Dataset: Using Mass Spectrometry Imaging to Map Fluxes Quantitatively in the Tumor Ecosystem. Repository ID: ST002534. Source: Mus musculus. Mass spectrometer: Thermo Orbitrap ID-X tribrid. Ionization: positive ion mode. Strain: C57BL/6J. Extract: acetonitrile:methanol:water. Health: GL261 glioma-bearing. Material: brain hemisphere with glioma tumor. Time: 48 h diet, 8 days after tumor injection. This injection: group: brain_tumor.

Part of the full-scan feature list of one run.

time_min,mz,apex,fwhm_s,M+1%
12.99,396.899,6.5e4,27,3
12.99,418.881,5.0e4,12,-
12.99,239.139,3.0e4,94,-
12.99,74.096,2.4e4,35,-
12.99,144.980,2.4e4,24,19
12.99,594.845,2.1e4,14,-
12.99,145.134,1.6e4,12,-
12.99,616.827,1.5e4,12,-
12.99,130.159,1.5e4,50,-
12.99,87.044,1.4e4,80,-
12.99,298.912,1.3e4,20,-
12.99,280.902,1.2e4,20,-
12.99,80.049,9.4e3,20,-
12.99,460.837,9.4e3,10,-
12.99,420.857,7.4e3,14,-
12.99,83.060,7.3e3,12,-
12.99,478.848,7.0e3,10,-
12.99,88.076,6.9e3,33,-
12.99,105.045,6.8e3,16,-
12.99,500.830,6.8e3,12,-
12.99,89.060,5.4e3,12,-
12.99,103.075,5.2e3,18,-
12.99,258.891,5.1e3,14,-
12.99,125.071,4.3e3,41,-
12.99,99.066,4.2e3,43,-
12.99,518.841,3.5e3,8,-
12.99,538.815,3.2e3,22,-
12.99,440.853,2.7e3,18,-
12.99,158.081,2.5e3,12,-
12.99,132.056,1.7e3,22,-
12.99,258.145,1.6e3,25,-
13.02,440.863,3.5e4,12,-
13.02,128.952,2.0e4,8,-
13.02,220.932,1.9e4,10,-
13.02,638.809,1.1e4,12,-
13.02,660.791,8.3e3,10,-
13.02,320.894,8.1e3,12,-
13.02,540.823,7.1e3,12,-
13.02,302.884,6.8e3,12,-
13.02,682.773,6.4e3,10,-
13.02,324.866,5.5e3,12,-
13.02,342.876,4.9e3,14,-
13.02,110.071,3.6e3,84,-
13.02,562.804,3.5e3,8,-
13.02,702.747,3.5e3,8,-
13.02,69.033,3.3e3,16,-
13.02,400.244,2.9e3,33,-
13.02,146.081,2.2e3,18,-
13.02,215.094,2.1e3,10,-
13.06,462.845,2.7e4,12,-
13.06,132.102,6.4e3,41,-
13.06,116.002,4.9e3,16,-
13.06,382.869,3.9e3,8,-
13.06,86.096,3.7e3,18,-
13.06,234.073,3.6e3,14,-
13.06,171.149,3.5e3,27,-
13.06,302.855,2.8e3,10,-
13.06,524.819,2.8e3,10,-
13.06,106.086,1.7e3,47,-
13.09,128.952,6.2e4,8,-
13.09,202.924,1.8e4,20,-
13.09,484.827,1.8e4,10,-
13.09,568.810,7.7e3,10,-
13.09,72.081,6.9e3,18,-
13.09,546.827,5.8e3,8,-
13.09,590.791,5.6e3,16,-
13.09,193.095,5.2e3,25,-
13.09,111.092,5.1e3,16,-
13.09,506.809,5.0e3,8,-
13.09,151.061,3.5e3,19,-
13.09,102.055,3.3e3,53,-
13.09,282.909,2.9e3,27,-
13.09,736.773,2.8e3,10,-
13.09,161.096,1.8e3,29,-
13.09,290.269,1.6e3,20,-
13.12,168.946,5.8e4,8,-
13.12,326.874,4.2e4,25,-
13.12,370.863,1.6e4,25,-
13.12,304.891,4.4e3,25,-
13.12,582.792,4.1e3,12,-
13.12,410.856,3.3e3,23,-
13.12,324.878,2.6e3,10,-
13.15,454.846,1.5e4,23,-
13.15,476.828,1.2e4,23,-
13.15,538.828,1.2e4,23,-
13.15,560.810,1.1e4,21,-
13.15,622.811,9.9e3,21,-
13.15,684.811,8.1e3,19,-
13.15,644.792,7.9e3,21,-
13.15,706.793,7.6e3,23,-
13.15,103.956,6.4e3,14,-
13.15,123.100,6.4e3,22,-
13.15,666.774,6.1e3,19,-
13.15,348.881,5.9e3,15,-
13.15,130.957,5.7e3,15,-
13.15,691.802,5.6e3,12,-
13.15,432.838,5.4e3,23,-
13.15,277.089,5.2e3,33,-
13.15,728.775,5.0e3,19,-
13.15,93.040,3.8e3,35,-
